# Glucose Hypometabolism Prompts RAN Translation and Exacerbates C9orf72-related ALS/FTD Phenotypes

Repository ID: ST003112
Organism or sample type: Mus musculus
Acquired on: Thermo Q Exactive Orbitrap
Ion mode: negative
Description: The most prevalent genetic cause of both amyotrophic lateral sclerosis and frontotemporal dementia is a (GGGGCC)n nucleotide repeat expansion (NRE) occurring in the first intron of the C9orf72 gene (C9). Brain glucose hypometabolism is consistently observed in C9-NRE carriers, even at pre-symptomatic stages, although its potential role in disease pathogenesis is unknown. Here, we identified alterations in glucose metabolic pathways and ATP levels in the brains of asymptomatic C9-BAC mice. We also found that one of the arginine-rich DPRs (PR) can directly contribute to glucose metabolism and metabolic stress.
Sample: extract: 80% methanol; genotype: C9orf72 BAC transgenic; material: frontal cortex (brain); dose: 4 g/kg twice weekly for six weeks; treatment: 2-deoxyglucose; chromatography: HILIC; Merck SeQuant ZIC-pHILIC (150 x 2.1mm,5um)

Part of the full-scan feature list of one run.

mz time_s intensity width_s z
286.060 661 2.5e5 16 -
80.917 661 2.1e5 16 -
249.055 661 1.3e5 12 -
418.088 661 9.3e4 12 -
228.064 661 3.8e4 12 -
288.956 661 3.7e4 6 -
332.859 661 2.9e4 10 -
291.027 661 2.8e4 11 -
269.962 662 2.1e5 12 -
428.058 662 1.3e5 11 -
178.815 662 9.6e4 10 -
142.917 662 7.9e4 10 -
294.029 662 7.4e4 14 -
140.919 662 6.5e4 11 -
154.051 662 4.1e4 50 -
180.813 662 3.9e4 12 -
125.044 662 3.5e4 17 -
377.001 662 3.5e4 11 -
330.861 662 3.3e4 11 -
290.954 662 3.2e4 7 -
139.051 662 2.8e4 14 -
425.146 662 2.8e4 6 -
267.072 662 2.5e4 7 -
230.114 663 9.2e4 11 -
176.817 663 5.8e4 10 -
281.015 663 5.0e4 13 -
321.046 663 3.7e4 16 -
253.883 663 2.8e4 11 -
167.046 663 2.6e4 16 -
388.000 664 2.4e5 8 1
386.002 664 2.3e5 8 -
230.067 664 1.0e5 11 -
334.126 664 9.8e4 12 -
563.182 664 8.7e4 16 -
665.214 664 6.3e4 10 -
154.027 664 6.2e4 17 -
836.205 664 4.8e4 7 -
245.077 664 4.6e4 10 -
87.020 664 4.3e4 52 -
134.025 664 2.9e4 16 -
72.574 664 2.7e4 6 -
137.003 664 2.6e4 14 -
180.030 664 2.6e4 11 -
489.142 666 1.4e5 12 1
675.121 666 8.3e4 10 -
217.083 666 4.0e4 10 -
99.020 666 3.4e4 19 -
306.220 667 9.1e4 6 -
344.032 667 4.1e4 10 -
213.026 667 3.2e4 18 -
511.123 667 3.1e4 7 -
218.006 667 2.9e4 20 -
498.103 668 2.0e5 10 1
125.900 668 1.2e5 16 -
431.091 668 1.1e5 13 -
796.226 668 7.5e4 8 -
516.113 668 4.6e4 10 -
960.222 668 4.3e4 6 -
89.027 668 3.9e4 10 -
158.126 668 3.7e4 18 -
367.989 668 3.6e4 8 -
119.039 668 3.4e4 19 -
254.078 668 3.0e4 10 -
139.040 668 2.8e4 13 -
152.071 668 2.7e4 7 -
564.186 668 2.6e4 7 -
272.089 669 2.3e5 12 1
496.088 669 1.4e5 10 -
269.078 669 1.4e5 8 -
76.521 669 1.4e5 11 -
288.066 669 9.4e4 11 -
236.004 669 8.1e4 14 -
159.066 669 7.3e4 59 -
143.046 669 5.0e4 10 -
175.061 669 4.8e4 7 -
419.135 669 4.6e4 10 -
333.048 669 4.3e4 12 -
920.244 669 4.0e4 7 -
325.077 669 3.8e4 8 -
255.018 669 3.7e4 17 -
404.044 669 3.4e4 6 -
253.031 669 2.8e4 12 -
138.987 669 2.7e4 13 -
115.051 669 2.5e4 22 -
119.001 669 2.4e4 19 -
221.025 670 1.2e5 121 -
193.014 670 5.5e4 29 -
155.035 670 4.7e4 22 -
115.015 670 4.1e4 5 -
256.991 670 4.1e4 18 -
657.124 670 3.9e4 10 -
312.937 670 3.7e4 12 -
205.035 670 3.5e4 10 -
232.925 670 2.9e4 10 -
169.062 670 2.9e4 24 -
99.006 672 2.2e5 20 -
211.001 672 1.7e5 13 -
132.982 672 4.1e4 17 -
404.054 672 3.8e4 10 -
138.056 672 3.6e4 14 -
154.947 672 2.9e4 10 -
256.949 673 3.5e5 8 -
635.142 673 2.5e5 12 1
481.100 673 1.2e5 11 -
324.093 673 6.7e4 11 -
234.033 673 5.5e4 21 -
494.107 673 4.8e4 9 -
150.056 673 3.8e4 50 -
125.047 673 3.7e4 25 -
237.018 673 3.6e4 7 -
150.019 673 2.9e4 20 -
149.024 674 5.0e4 12 -
382.063 674 4.0e4 10 -
166.054 674 3.9e4 18 -
117.075 674 3.3e4 23 -
138.031 674 3.3e4 6 -
173.957 674 2.8e4 12 -
475.111 675 1.0e5 8 -
280.103 675 8.2e4 6 -
374.053 675 7.9e4 13 -
156.066 675 7.4e4 57 -
347.025 675 4.8e4 16 -
392.051 676 6.3e4 19 -
250.056 676 4.8e4 11 -
522.087 677 1.3e5 13 -
329.111 677 1.1e5 11 -
125.900 677 1.0e5 5 -
296.941 677 9.9e4 14 -
493.108 677 3.5e4 11 -
201.021 679 1.8e5 13 -
504.090 679 1.8e5 13 -
436.023 679 1.7e5 11 -
349.041 679 1.3e5 12 -
244.013 679 1.2e5 14 -
278.002 679 1.1e5 11 -
357.027 679 1.0e5 13 -
331.046 679 1.0e5 12 -
345.063 679 8.8e4 7 -
490.094 679 8.3e4 6 -
419.009 679 8.3e4 6 -
151.061 679 7.0e4 61 -
337.089 679 5.1e4 15 -
329.067 679 4.3e4 9 -
109.029 679 2.7e4 12 -
234.991 680 3.1e5 15 -
113.024 680 2.9e5 18 -
375.002 680 2.4e5 9 -
320.062 680 2.1e5 12 -
175.343 680 1.9e5 9 -
146.289 680 1.7e5 9 -
293.099 680 1.3e5 9 -
174.013 680 4.9e4 14 -
331.055 680 4.6e4 13 -
357.134 680 3.9e4 12 -
526.071 680 3.4e4 11 -
389.012 680 3.4e4 8 -
89.763 680 3.4e4 12 -
374.041 681 3.0e5 14 -
330.063 681 2.0e5 8 -
174.708 681 2.0e5 12 -
145.805 681 1.7e5 9 -
188.056 681 8.3e4 13 -
158.046 681 7.4e4 26 -
360.034 681 6.8e4 13 -
300.039 681 4.4e4 15 -
377.052 681 2.9e4 9 -
650.214 681 2.7e4 9 -
71.014 682 2.0e5 13 -
146.034 682 1.8e5 12 -
153.030 682 1.3e5 432 -
127.003 682 1.2e5 20 -
100.040 682 7.7e4 7 -
87.766 682 3.4e4 12 -
513.094 682 2.6e4 8 -
86.000 682 2.6e4 14 -
393.047 683 2.0e5 20 -
351.034 683 1.3e5 14 -
193.035 683 1.2e5 14 -
146.025 683 1.2e5 9 -
438.022 683 8.9e4 13 -
542.073 683 5.7e4 9 -
514.996 683 3.6e4 7 -
125.043 683 3.5e4 6 -
127.997 683 3.4e4 21 -
238.020 685 1.7e5 19 -
321.087 685 1.1e5 13 -
257.028 685 9.4e4 7 -
362.050 685 9.3e4 7 -
153.019 685 5.8e4 40 -
634.153 686 1.2e5 7 -
128.074 686 3.7e4 18 -
725.235 686 3.0e4 6 -
202.072 687 3.0e5 11 -
487.099 687 1.8e5 9 -
330.979 687 1.7e5 18 -
125.900 687 1.2e5 6 -
265.020 687 1.1e5 11 -
173.045 687 8.9e4 30 -
135.045 687 7.7e4 36 -
337.062 687 7.2e4 12 -
